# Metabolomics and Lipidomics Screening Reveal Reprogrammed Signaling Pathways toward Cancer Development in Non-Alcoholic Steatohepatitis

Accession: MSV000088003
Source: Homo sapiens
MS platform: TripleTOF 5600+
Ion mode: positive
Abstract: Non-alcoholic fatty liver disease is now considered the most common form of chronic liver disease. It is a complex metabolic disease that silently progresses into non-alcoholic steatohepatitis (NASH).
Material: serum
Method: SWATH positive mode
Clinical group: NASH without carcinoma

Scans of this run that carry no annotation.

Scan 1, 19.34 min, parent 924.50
284.3307 [27%]  627.5347 [30%]  678.3946 [12%]  692.3921 [30%]  694.3686 [32%]  696.3781 [21%]  750.3635 [22%]  752.3430 [18%]  808.2819 [15%]  824.2556 [13%]  900.6078 [18%]  906.2622 [16%]  906.5056 [22%]  907.1874 [16%]  913.4447 [32%]  914.5016 [12%]  915.4024 [16%]  919.5424 [100%]  920.5442 [45%]  921.4369 [14%]  921.5320 [35%]  921.9987 [16%]

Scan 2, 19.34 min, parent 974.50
562.3210 [19%]  688.3748 [20%]  736.3576 [24%]  770.3021 [21%]  796.5299 [25%]  896.2000 [23%]  946.1204 [21%]  951.5144 [28%]  952.8696 [46%]  954.2215 [25%]  956.6660 [25%]  959.6473 [25%]  960.1154 [23%]  960.5355 [28%]  960.9260 [19%]  962.1584 [28%]  962.6201 [28%]  963.5641 [100%]  964.5534 [45%]  965.5595 [23%]  966.5486 [22%]  972.5883 [22%]

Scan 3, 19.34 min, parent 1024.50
546.3478 [33%]  562.3219 [100%]  563.1841 [36%]  563.3205 [62%]  796.5162 [46%]  912.2329 [52%]  976.1095 [33%]  985.4653 [61%]  996.8763 [34%]  1004.9875 [61%]  1007.4359 [34%]  1007.6105 [48%]  1008.5977 [34%]  1008.6545 [41%]  1009.5751 [61%]  1010.9352 [48%]  1012.6603 [41%]  1015.9073 [48%]  1016.5860 [72%]  1017.0555 [55%]  1020.5534 [55%]  1020.6121 [34%]

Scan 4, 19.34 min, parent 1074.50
284.3307 [27%]  285.3314 [14%]  562.3220 [29%]  563.3232 [10%]  589.2408 [8%]  796.5570 [9%]  797.5287 [9%]  1053.6106 [8%]  1053.9426 [100%]  1054.6400 [9%]  1054.9651 [50%]  1055.0208 [8%]  1055.9366 [45%]  1056.3949 [22%]  1056.6055 [10%]  1056.9595 [15%]  1057.7401 [13%]  1058.3951 [15%]  1062.6879 [12%]  1064.6592 [12%]  1066.5216 [8%]  1068.6857 [10%]

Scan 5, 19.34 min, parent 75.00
50.0164 [3%]  51.0247 [5%]  53.0024 [17%]  53.0394 [4%]  58.0619 [4%]  59.0486 [100%]  60.0489 [4%]  61.0315 [15%]  65.0390 [6%]  69.0450 [15%]  70.0657 [5%]  72.0803 [3%]

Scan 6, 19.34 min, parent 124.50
55.0177 [3%]  58.0657 [12%]  59.0499 [11%]  59.0736 [6%]  65.0390 [95%]  66.0423 [6%]  73.0651 [3%]  77.0406 [4%]  80.0270 [16%]  93.0342 [32%]  108.0243 [3%]  108.0827 [4%]  118.0870 [21%]  119.0883 [3%]  121.0298 [100%]  122.0337 [8%]

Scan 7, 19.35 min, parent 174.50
65.0396 [21%]  66.0432 [4%]  80.0263 [3%]  93.0344 [9%]  121.0296 [26%]  122.0319 [6%]  135.0449 [8%]  149.0250 [100%]  150.0276 [27%]  158.0997 [4%]  158.1547 [15%]

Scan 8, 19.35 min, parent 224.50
65.0375 [4%]  121.0265 [16%]  149.0217 [100%]  150.0246 [19%]  205.1560 [6%]

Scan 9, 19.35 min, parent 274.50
57.0701 [6%]  60.0815 [4%]  121.0301 [10%]  149.0233 [100%]  150.0266 [46%]  151.0292 [5%]  205.0859 [12%]  206.0901 [4%]

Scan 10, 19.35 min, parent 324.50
59.0612 [6%]  91.0551 [5%]  147.0816 [8%]  149.0239 [15%]  205.0877 [6%]  279.1615 [7%]  300.9946 [4%]  301.1448 [66%]  302.1485 [17%]  303.1516 [4%]  304.2999 [12%]  307.2543 [4%]  312.3372 [4%]  313.2471 [3%]  317.1176 [100%]  318.1220 [34%]  319.1174 [22%]

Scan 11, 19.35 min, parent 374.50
111.0070 [18%]  129.0173 [88%]  139.0014 [15%]  149.0221 [57%]  163.0746 [26%]  185.0802 [100%]  186.0833 [16%]  259.1548 [64%]  260.1577 [14%]  301.1414 [19%]  305.2491 [14%]  329.2428 [19%]  331.2619 [25%]  333.2709 [14%]  341.0867 [17%]  347.2587 [20%]  349.2699 [23%]  355.0663 [18%]  355.2838 [40%]  356.3853 [30%]  361.2188 [44%]  371.2520 [18%]

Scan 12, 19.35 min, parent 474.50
227.2005 [52%]  341.0185 [36%]  401.3332 [29%]  403.3155 [26%]  409.3154 [26%]  411.3228 [29%]  427.3207 [49%]  429.0927 [27%]  429.3346 [45%]  437.3407 [55%]  445.1257 [33%]  445.3352 [79%]  446.1274 [25%]  447.3502 [52%]  455.3527 [83%]  456.3542 [34%]  459.2846 [26%]  461.3375 [30%]  463.3414 [100%]  464.3482 [28%]  465.3367 [67%]  467.2952 [25%]

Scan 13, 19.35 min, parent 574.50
227.2026 [16%]  279.1609 [14%]  279.2347 [5%]  301.1437 [94%]  302.1493 [22%]  317.1185 [100%]  318.1228 [23%]  319.1175 [10%]  403.1434 [5%]  551.3127 [7%]  553.4006 [10%]  557.4610 [5%]  559.4726 [10%]  561.4879 [11%]  562.3293 [29%]  563.3332 [14%]  564.3343 [5%]  565.3510 [11%]  567.2896 [9%]  570.4260 [13%]  571.3485 [5%]  571.4328 [5%]

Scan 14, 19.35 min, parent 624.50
184.0751 [42%]  221.0848 [23%]  227.2046 [30%]  355.0715 [65%]  356.0753 [21%]  603.4196 [22%]  604.4216 [19%]  607.3802 [28%]  608.4297 [20%]  609.3724 [22%]  610.1887 [100%]  611.1870 [57%]  612.1854 [42%]  613.1906 [48%]  613.4225 [20%]  614.1996 [23%]  614.4426 [43%]  615.4479 [47%]  616.4609 [16%]  617.4432 [23%]  618.4332 [21%]  619.4893 [18%]

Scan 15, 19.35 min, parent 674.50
165.0898 [51%]  184.0723 [100%]  227.1999 [20%]  341.0163 [14%]  383.1989 [17%]  429.0864 [22%]  443.3493 [39%]  444.3535 [14%]  461.3595 [47%]  462.3622 [14%]  651.3943 [17%]  653.3936 [21%]  654.4166 [83%]  655.4069 [40%]  656.3564 [14%]  658.4608 [22%]  659.3680 [20%]  660.3658 [27%]  661.4594 [19%]  663.4612 [17%]  664.4360 [27%]  669.3570 [19%]

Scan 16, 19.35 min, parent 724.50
133.0865 [10%]  184.0724 [100%]  663.2349 [10%]  701.5612 [31%]  702.4882 [15%]  703.5731 [12%]  704.2598 [13%]  704.3344 [11%]  705.4659 [14%]  707.4293 [11%]  708.3676 [14%]  709.4689 [12%]  710.3896 [19%]  713.5024 [26%]  714.4982 [22%]  716.5421 [12%]  717.5530 [20%]  718.5470 [24%]  719.3696 [12%]  720.3919 [10%]  722.5020 [17%]  722.5380 [10%]

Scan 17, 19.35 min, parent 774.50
184.0749 [48%]  185.0782 [4%]  758.5743 [100%]  759.5750 [49%]  760.5840 [32%]  761.5892 [12%]  762.5937 [4%]  766.5522 [6%]  768.6044 [4%]

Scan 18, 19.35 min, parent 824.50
184.0747 [51%]  284.3353 [10%]  529.3318 [14%]  800.5458 [11%]  804.5605 [22%]  806.4117 [12%]  806.5635 [25%]  807.5719 [10%]  808.5856 [53%]  809.5917 [40%]  810.5945 [100%]  811.5975 [68%]  812.5836 [15%]  812.6478 [12%]  813.5503 [9%]  817.4911 [10%]  817.6099 [9%]  818.4039 [9%]  818.6055 [14%]  820.5331 [30%]  821.5497 [10%]  822.5361 [56%]

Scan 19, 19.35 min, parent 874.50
284.3344 [27%]  529.3389 [16%]  562.3382 [14%]  722.4190 [9%]  823.5699 [10%]  852.6011 [11%]  854.5852 [100%]  855.5928 [54%]  856.5562 [29%]  857.4586 [11%]  857.5707 [16%]  858.4551 [11%]  858.6268 [10%]  862.4573 [13%]  864.5710 [10%]  865.4302 [11%]  866.5612 [9%]  868.5994 [10%]  869.5662 [18%]  870.5727 [18%]  871.5774 [14%]  872.5269 [11%]

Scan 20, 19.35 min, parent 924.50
284.3311 [14%]  562.3173 [13%]  563.3500 [14%]  627.5392 [15%]  692.3967 [18%]  694.3741 [13%]  768.3145 [23%]  772.3037 [14%]  796.5203 [14%]  824.2396 [19%]  901.5110 [20%]  904.9913 [15%]  906.5672 [18%]  910.2797 [13%]  916.5410 [13%]  918.4346 [20%]  919.5250 [100%]  920.5226 [53%]  920.5657 [19%]  921.5266 [24%]  922.0342 [21%]  922.9586 [13%]

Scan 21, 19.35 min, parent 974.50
563.3394 [22%]  679.1921 [38%]  824.2834 [21%]  844.2542 [22%]  889.4164 [33%]  902.1910 [28%]  904.1824 [26%]  924.2566 [23%]  932.1867 [47%]  951.1415 [27%]  951.5709 [34%]  953.1896 [29%]  953.9048 [27%]  958.1625 [25%]  960.1489 [49%]  960.5743 [27%]  961.5481 [23%]  963.5637 [100%]  964.5886 [46%]  968.5068 [31%]  970.6625 [46%]  972.1548 [23%]

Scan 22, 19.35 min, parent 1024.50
529.3378 [35%]  546.3654 [65%]  796.5156 [100%]  820.4887 [36%]  978.1154 [71%]  1004.6293 [80%]  1005.5854 [72%]  1006.1652 [48%]  1007.4915 [60%]  1007.5901 [92%]  1008.5766 [40%]  1008.6464 [88%]  1009.4917 [96%]  1010.6368 [48%]  1011.0313 [64%]  1013.3632 [56%]  1015.7112 [40%]  1016.8727 [48%]  1018.7019 [40%]  1019.0535 [32%]  1021.7060 [32%]  1022.5638 [61%]

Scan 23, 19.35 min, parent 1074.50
284.3343 [25%]  285.3397 [9%]  796.5321 [11%]  1050.5304 [15%]  1050.7953 [11%]  1052.6823 [14%]  1053.9531 [100%]  1054.6157 [10%]  1054.9530 [64%]  1055.9445 [25%]  1056.6860 [10%]  1056.9236 [11%]  1057.7238 [10%]  1058.3772 [15%]  1058.7173 [13%]  1059.4540 [12%]  1061.6635 [11%]  1062.2894 [17%]  1064.4952 [10%]  1064.6470 [12%]  1065.6152 [10%]  1070.5997 [11%]

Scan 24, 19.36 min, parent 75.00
53.0019 [14%]  53.0379 [4%]  59.0487 [100%]  60.0484 [9%]  61.0376 [11%]  69.0438 [12%]  72.0461 [5%]

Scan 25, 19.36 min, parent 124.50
58.0646 [10%]  59.0485 [10%]  59.0718 [3%]  65.0381 [100%]  66.0402 [7%]  73.0631 [3%]  77.0380 [5%]  80.0246 [13%]  91.0537 [3%]  93.0325 [29%]  118.0852 [18%]  121.0281 [99%]  122.0311 [8%]  122.0944 [5%]

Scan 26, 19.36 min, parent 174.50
65.0385 [17%]  66.0414 [4%]  93.0324 [4%]  121.0280 [25%]  122.0288 [7%]  135.0443 [4%]  149.0221 [100%]  150.0247 [28%]  151.0287 [6%]  158.1533 [15%]  162.1165 [4%]

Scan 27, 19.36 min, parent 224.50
57.0694 [3%]  65.0378 [5%]  93.0329 [3%]  121.0270 [15%]  149.0225 [100%]  150.0252 [18%]  205.1576 [6%]

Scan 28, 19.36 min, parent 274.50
57.0708 [5%]  60.0819 [4%]  121.0293 [8%]  149.0236 [100%]  150.0268 [42%]  151.0292 [4%]  205.0862 [11%]  206.0903 [3%]

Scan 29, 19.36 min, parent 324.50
133.0923 [3%]  147.0802 [6%]  149.0231 [16%]  205.0889 [5%]  279.1661 [6%]  281.2278 [3%]  296.2953 [3%]  297.2413 [3%]  300.9914 [6%]  301.1436 [63%]  302.1469 [14%]  304.3021 [13%]  305.3075 [4%]  312.3354 [3%]  317.1179 [100%]  318.1214 [30%]  319.1143 [18%]

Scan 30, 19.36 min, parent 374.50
129.0180 [78%]  129.0557 [14%]  139.0024 [17%]  149.0230 [59%]  163.0779 [34%]  185.0821 [100%]  227.2002 [21%]  259.1533 [62%]  299.1731 [17%]  301.1468 [14%]  305.2499 [17%]  331.2666 [30%]  335.2632 [16%]  341.2422 [15%]  349.2762 [13%]  355.0743 [32%]  355.2808 [52%]  356.2857 [26%]  356.3906 [27%]  361.2243 [32%]  367.2895 [13%]  371.2404 [15%]

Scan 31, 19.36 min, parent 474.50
227.2015 [97%]  267.1978 [33%]  341.0178 [74%]  387.3264 [44%]  403.3214 [39%]  405.3405 [43%]  411.3263 [40%]  419.3294 [33%]  427.3189 [39%]  429.0895 [43%]  429.3369 [54%]  437.3418 [68%]  445.1206 [62%]  445.3273 [76%]  446.3360 [33%]  447.3439 [55%]  455.3529 [85%]  459.2865 [32%]  461.3250 [53%]  463.3426 [100%]  464.3438 [42%]  465.3463 [86%]

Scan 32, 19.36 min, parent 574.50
149.0245 [4%]  227.2023 [12%]  279.1587 [12%]  301.1425 [70%]  302.1445 [18%]  317.1157 [100%]  318.1195 [26%]  319.1154 [14%]  550.6265 [6%]  551.3107 [9%]  559.4734 [9%]  560.4749 [4%]  561.4932 [10%]  562.3261 [15%]  563.3380 [11%]  565.3417 [9%]  567.2907 [6%]  567.4579 [5%]  569.3021 [5%]  570.4209 [14%]  571.3424 [6%]  571.4211 [5%]

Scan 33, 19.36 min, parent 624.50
184.0749 [47%]  221.0853 [24%]  227.2030 [22%]  355.0723 [83%]  356.0714 [31%]  357.0693 [23%]  546.3650 [19%]  602.4191 [20%]  605.2477 [44%]  607.3844 [21%]  610.1863 [100%]  611.1919 [74%]  612.1848 [54%]  613.2051 [53%]  614.4481 [60%]  615.4381 [73%]  616.4559 [19%]  617.4513 [28%]  619.4001 [32%]  619.4837 [40%]  620.4540 [28%]  621.3472 [19%]

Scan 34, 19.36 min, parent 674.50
165.0922 [36%]  184.0737 [100%]  227.2027 [14%]  341.0227 [17%]  383.2149 [26%]  399.1808 [28%]  429.0912 [28%]  443.3568 [22%]  461.3645 [41%]  651.3881 [21%]  652.4150 [15%]  654.4229 [54%]  655.4116 [22%]  656.3705 [17%]  658.3409 [14%]  658.4852 [24%]  659.3771 [18%]  659.4862 [15%]  663.2081 [18%]  664.4682 [16%]  666.4512 [17%]  674.5042 [15%]

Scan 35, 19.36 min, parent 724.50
184.0734 [100%]  647.2374 [13%]  668.4367 [12%]  679.1959 [13%]  701.3755 [13%]  701.5556 [37%]  702.4910 [25%]  707.1920 [12%]  707.4324 [14%]  709.3279 [11%]  709.4119 [12%]  712.4159 [13%]  713.3415 [18%]  713.4889 [29%]  714.4874 [26%]  715.3923 [15%]  715.4875 [14%]  717.5395 [28%]  718.5505 [14%]  721.5393 [14%]  722.3759 [12%]  722.4875 [48%]

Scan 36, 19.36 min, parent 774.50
184.0743 [50%]  185.0768 [5%]  737.4484 [3%]  758.2274 [3%]  758.5706 [100%]  759.5771 [52%]  760.5842 [33%]  761.5908 [13%]  762.5862 [3%]  766.5580 [6%]  767.5667 [4%]  768.5878 [5%]

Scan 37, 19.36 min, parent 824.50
184.0740 [51%]  284.3360 [11%]  793.5217 [8%]  800.5593 [13%]  803.5771 [9%]  804.5632 [13%]  805.5120 [10%]  806.5564 [17%]  807.5632 [12%]  808.5822 [66%]  809.5930 [28%]  810.5829 [100%]  811.5730 [42%]  811.6416 [36%]  812.5591 [15%]  812.6596 [14%]  813.5279 [8%]  818.6375 [9%]  820.5248 [19%]  820.5840 [13%]  821.5267 [14%]  822.5398 [41%]

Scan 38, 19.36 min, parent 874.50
284.3293 [20%]  662.4205 [9%]  663.2170 [15%]  776.5480 [9%]  796.5159 [8%]  850.5946 [8%]  850.6693 [11%]  851.5436 [8%]  854.4490 [11%]  854.5853 [100%]  855.5826 [38%]  856.5793 [16%]  857.5490 [11%]  858.0434 [9%]  858.5988 [15%]  859.5906 [10%]  861.5695 [13%]  863.4171 [8%]  868.5953 [10%]  869.5520 [18%]  870.5582 [11%]  871.4475 [26%]

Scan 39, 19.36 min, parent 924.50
562.3298 [33%]  750.3499 [16%]  821.2817 [16%]  900.5944 [27%]  901.5873 [19%]  903.4696 [16%]  903.5814 [32%]  904.0314 [19%]  906.2483 [17%]  906.9958 [17%]  907.2774 [24%]  908.2620 [23%]  909.3043 [16%]  911.4433 [20%]  914.4886 [20%]  915.5536 [17%]  918.5850 [20%]  919.5308 [100%]  920.4287 [16%]  920.5396 [85%]  921.5503 [45%]  922.0138 [15%]

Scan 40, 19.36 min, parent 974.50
465.3195 [26%]  491.3605 [43%]  562.3282 [32%]  564.3084 [30%]  589.2669 [35%]  663.2089 [27%]  694.3855 [25%]  810.3346 [32%]  898.2074 [63%]  908.2279 [29%]  941.2026 [44%]  955.6017 [30%]  956.9779 [45%]  958.1472 [40%]  960.9313 [35%]  962.7138 [30%]  963.5606 [78%]  964.1667 [35%]  964.5770 [60%]  965.5597 [100%]  969.6834 [28%]  971.5756 [40%]

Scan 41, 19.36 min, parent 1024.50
284.3314 [35%]  546.3525 [73%]  562.3242 [78%]  563.2321 [49%]  605.2391 [40%]  796.5141 [35%]  972.9283 [64%]  1001.6146 [69%]  1002.0571 [60%]  1005.9233 [60%]  1007.6350 [78%]  1008.5894 [82%]  1009.6981 [43%]  1010.3085 [43%]  1013.5876 [100%]  1014.3583 [39%]  1016.0513 [69%]  1016.6630 [78%]  1017.9268 [35%]  1018.8715 [35%]  1021.5706 [43%]  1022.3652 [78%]

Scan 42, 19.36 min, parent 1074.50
284.3339 [47%]  529.3274 [16%]  562.3428 [24%]  564.3185 [16%]  796.5089 [25%]  813.0303 [22%]  822.5490 [15%]  978.1375 [24%]  1051.3859 [28%]  1051.6332 [25%]  1053.9515 [83%]  1054.0083 [20%]  1054.9561 [100%]  1055.9569 [40%]  1056.0021 [17%]  1058.6333 [28%]  1059.6720 [23%]  1061.5438 [20%]  1062.7871 [21%]  1062.8280 [20%]  1065.6132 [26%]  1066.7321 [20%]

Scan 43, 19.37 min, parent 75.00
50.0174 [4%]  53.0032 [13%]  53.0378 [6%]  55.0542 [4%]  59.0496 [100%]  60.0509 [19%]  61.0308 [6%]  65.0370 [5%]  69.0439 [14%]  72.0447 [5%]  73.0663 [3%]

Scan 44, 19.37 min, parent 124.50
58.0641 [10%]  59.0483 [11%]  59.0719 [5%]  65.0373 [94%]  66.0398 [7%]  72.0790 [3%]  80.0235 [13%]  93.0321 [27%]  109.0155 [4%]  117.0559 [4%]  118.0853 [18%]  121.0271 [100%]  122.0282 [8%]

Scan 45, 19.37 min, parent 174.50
65.0374 [11%]  66.0409 [5%]  93.0313 [5%]  121.0283 [22%]  122.0310 [5%]  135.0417 [5%]  135.0946 [3%]  149.0237 [100%]  150.0268 [23%]  158.1533 [10%]  162.1162 [4%]

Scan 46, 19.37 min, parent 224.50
57.0692 [3%]  65.0371 [6%]  121.0281 [15%]  149.0229 [100%]  150.0257 [26%]  205.1581 [8%]

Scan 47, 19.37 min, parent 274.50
57.0702 [5%]  60.0812 [4%]  121.0292 [9%]  149.0232 [100%]  150.0267 [33%]  151.0291 [3%]  205.0860 [10%]

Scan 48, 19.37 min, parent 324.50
59.0604 [4%]  112.8933 [5%]  147.0790 [9%]  149.0219 [17%]  205.0879 [5%]  240.2714 [3%]  279.1590 [3%]  296.2927 [3%]  300.9951 [5%]  301.1408 [66%]  302.1404 [19%]  304.2979 [12%]  316.3122 [6%]  317.1143 [100%]  318.1193 [26%]  319.1137 [17%]

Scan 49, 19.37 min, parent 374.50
129.0180 [58%]  129.0549 [14%]  149.0223 [66%]  163.0754 [24%]  185.0808 [100%]  227.2004 [35%]  259.1549 [55%]  267.0030 [18%]  273.0695 [15%]  301.1387 [14%]  331.2651 [27%]  347.2686 [19%]  349.2741 [15%]  355.0838 [15%]  355.2821 [30%]  356.3893 [24%]  359.2653 [15%]  361.2227 [48%]  361.3192 [15%]  365.1582 [18%]  371.2329 [14%]  371.2857 [20%]

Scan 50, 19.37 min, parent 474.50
227.1996 [100%]  249.1839 [25%]  341.0161 [48%]  343.2594 [37%]  387.3270 [32%]  403.3225 [33%]  409.3122 [28%]  411.3291 [25%]  427.3201 [44%]  429.0915 [27%]  429.3454 [36%]  437.3391 [73%]  445.1201 [37%]  445.3256 [69%]  447.3465 [55%]  455.3489 [99%]  456.3567 [44%]  459.2762 [48%]  461.3218 [38%]  463.3455 [71%]  464.3407 [31%]  465.3438 [84%]

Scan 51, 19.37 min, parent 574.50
149.0225 [7%]  227.1978 [16%]  279.1555 [12%]  301.1392 [91%]  302.1422 [15%]  317.1135 [100%]  318.1166 [21%]  319.1141 [13%]  403.1466 [8%]  550.6218 [8%]  551.3124 [22%]  553.3922 [7%]  557.4449 [9%]  559.4716 [22%]  561.4825 [12%]  562.3224 [36%]  563.3330 [22%]  564.3498 [14%]  565.3445 [26%]  566.3778 [7%]  567.2862 [20%]  570.4172 [22%]

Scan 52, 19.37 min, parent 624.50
184.0727 [47%]  221.0816 [31%]  227.1989 [26%]  355.0693 [79%]  356.0672 [21%]  567.2820 [26%]  603.3559 [20%]  605.2400 [39%]  607.3815 [48%]  610.1862 [100%]  610.4407 [20%]  611.1801 [75%]  611.3445 [19%]  612.1853 [50%]  613.1922 [56%]  614.2035 [27%]  614.4513 [44%]  615.4394 [55%]  617.4516 [36%]  618.3940 [20%]  619.4833 [37%]  621.4028 [33%]

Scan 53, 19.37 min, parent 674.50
165.0908 [27%]  184.0739 [100%]  227.2015 [14%]  341.0168 [16%]  429.0885 [17%]  430.0886 [14%]  443.3526 [28%]  461.3594 [27%]  462.3654 [15%]  651.3998 [14%]  652.4160 [13%]  654.4180 [38%]  655.4117 [27%]  656.4009 [14%]  658.4906 [23%]  659.3944 [17%]  661.4744 [15%]  662.4201 [14%]  663.4584 [21%]  665.1931 [13%]  665.4270 [13%]  669.3955 [14%]

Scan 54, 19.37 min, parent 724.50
184.0736 [100%]  589.2831 [14%]  663.1943 [12%]  665.2064 [18%]  679.1707 [14%]  701.3721 [12%]  701.5666 [24%]  702.5398 [26%]  703.5879 [15%]  705.5149 [15%]  706.4269 [12%]  706.5612 [15%]  707.5226 [14%]  708.4950 [25%]  709.4019 [16%]  713.3912 [12%]  713.4966 [34%]  714.5060 [18%]  717.5467 [33%]  718.4028 [13%]  720.4401 [12%]  722.5097 [50%]

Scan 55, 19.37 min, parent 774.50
184.0736 [50%]  185.0764 [4%]  737.4514 [3%]  758.5687 [100%]  759.5730 [50%]  760.5848 [32%]  761.5915 [14%]  766.5422 [9%]  767.5545 [4%]  768.5851 [3%]

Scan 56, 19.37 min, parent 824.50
184.0720 [36%]  284.3293 [7%]  683.1765 [7%]  800.5540 [7%]  804.5498 [12%]  806.5588 [14%]  808.5823 [58%]  809.5831 [25%]  810.5792 [100%]  811.5717 [30%]  811.6207 [13%]  811.6680 [13%]  812.5913 [13%]  812.6711 [7%]  813.5763 [8%]  816.3519 [6%]  816.5757 [8%]  817.5496 [7%]  818.6025 [12%]  820.5202 [24%]  821.5230 [14%]  822.5359 [37%]

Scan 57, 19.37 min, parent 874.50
284.3304 [17%]  614.5077 [9%]  663.2025 [10%]  739.4203 [10%]  796.5270 [19%]  837.5557 [15%]  850.6152 [11%]  852.5021 [26%]  853.4488 [19%]  854.4930 [24%]  854.5778 [100%]  855.5820 [60%]  856.5988 [37%]  857.5476 [26%]  861.5849 [23%]  862.5121 [13%]  864.4052 [10%]  867.4346 [11%]  870.4553 [20%]  870.5602 [15%]  871.4598 [16%]  872.5619 [10%]

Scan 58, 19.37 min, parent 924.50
284.3306 [14%]  564.2580 [10%]  678.4052 [11%]  694.3777 [12%]  830.2219 [11%]  900.5738 [12%]  904.6029 [15%]  905.5394 [15%]  906.3346 [10%]  906.6237 [15%]  907.2446 [11%]  907.4148 [10%]  907.5376 [10%]  909.5767 [10%]  910.2015 [17%]  911.4744 [15%]  916.4966 [10%]  919.5438 [100%]  920.5512 [52%]  921.5072 [21%]  922.0060 [34%]  922.5065 [25%]

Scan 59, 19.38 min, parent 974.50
284.3361 [33%]  546.3613 [35%]  692.3817 [49%]  796.5219 [38%]  830.2137 [39%]  950.6093 [47%]  954.5770 [47%]  958.1581 [42%]  962.1632 [37%]  962.5660 [57%]  962.9639 [37%]  963.5613 [97%]  963.6155 [34%]  964.5740 [100%]  965.5424 [60%]  965.7618 [47%]  966.4422 [32%]  969.5609 [42%]  970.7404 [34%]  972.1500 [58%]  972.4667 [32%]  972.6248 [32%]

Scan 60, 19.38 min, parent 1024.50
546.3646 [42%]  547.2319 [44%]  551.3135 [53%]  560.2999 [30%]  562.3326 [64%]  583.2955 [33%]  796.5394 [56%]  797.5285 [48%]  822.5286 [60%]  972.5146 [28%]  1000.4533 [34%]  1001.6373 [28%]  1007.6036 [100%]  1008.7564 [28%]  1008.8057 [40%]  1009.5789 [54%]  1010.4565 [34%]  1012.5545 [43%]  1012.9230 [29%]  1014.3374 [51%]  1015.5814 [37%]  1016.6660 [43%]

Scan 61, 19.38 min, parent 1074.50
284.3313 [18%]  285.3360 [9%]  562.3320 [17%]  1051.6172 [22%]  1052.4175 [17%]  1052.7330 [13%]  1052.8934 [9%]  1053.9316 [100%]  1054.9501 [62%]  1055.9062 [8%]  1055.9720 [19%]  1056.2963 [9%]  1056.7231 [11%]  1058.4408 [8%]  1058.6639 [13%]  1064.8459 [14%]  1067.6481 [11%]  1067.9856 [17%]  1068.9651 [9%]  1069.3300 [8%]  1070.7451 [17%]  1072.4633 [8%]

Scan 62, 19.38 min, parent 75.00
53.0014 [15%]  53.0399 [4%]  58.0656 [6%]  59.0500 [100%]  60.0477 [8%]  60.0821 [4%]  61.0325 [14%]  69.0430 [12%]  70.0644 [9%]  72.0482 [3%]  73.0632 [4%]

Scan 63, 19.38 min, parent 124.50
58.0642 [19%]  59.0480 [16%]  59.0710 [5%]  65.0371 [100%]  66.0391 [5%]  72.0803 [4%]  73.0628 [4%]  77.0386 [4%]  79.0530 [3%]  80.0242 [16%]  80.0477 [3%]  91.0523 [4%]  93.0315 [29%]  118.0839 [23%]  120.0827 [4%]  121.0274 [94%]  122.0304 [7%]
